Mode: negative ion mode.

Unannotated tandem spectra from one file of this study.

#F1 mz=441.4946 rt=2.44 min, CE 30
Peak m/z = 96.8603, 169.0110, 418.4948, 427.4953
rel. int. = 82, 34, 37, 100

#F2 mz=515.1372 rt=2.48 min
Peak m/z = 325.0917, 326.0944, 361.0686, 363.0658, 371.0969, 372.0999, 393.0784, 429.1379, 515.1375
rel. int. = 100, 14, 9, 2, 23, 3, 3, 6, 3

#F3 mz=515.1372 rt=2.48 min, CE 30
Peak m/z = 72.9038, 96.8589
rel. int. = 69, 100

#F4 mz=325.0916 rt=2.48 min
Peak m/z = 325.0916
rel. int. = 100

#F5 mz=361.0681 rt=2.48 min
Peak m/z = 325.0916, 326.0944, 361.0681
rel. int. = 100, 14, 9

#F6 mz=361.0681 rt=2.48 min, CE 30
Peak m/z = 96.8568, 96.8636, 145.0264, 325.0905
rel. int. = 48, 33, 100, 100

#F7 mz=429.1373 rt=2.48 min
Peak m/z = 325.0917, 326.0944, 371.0969, 372.0999, 393.0784, 429.1379
rel. int. = 100, 14, 23, 3, 3, 6

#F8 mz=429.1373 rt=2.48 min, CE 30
Peak m/z = 145.0262, 163.0374, 429.1346
rel. int. = 100, 34, 71

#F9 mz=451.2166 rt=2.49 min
Peak m/z = 451.2169
rel. int. = 100

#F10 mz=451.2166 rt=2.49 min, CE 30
Peak m/z = 72.2964, 96.8612
rel. int. = 43, 100

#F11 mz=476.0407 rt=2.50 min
Peak m/z = 449.1073, 450.1117, 451.1169, 468.0426, 468.5443, 476.0407
rel. int. = 30, 6, 1, 33, 14, 100

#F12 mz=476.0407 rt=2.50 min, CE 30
Peak m/z = 72.1656, 96.8569, 96.8639, 169.0117
rel. int. = 100, 69, 58, 43
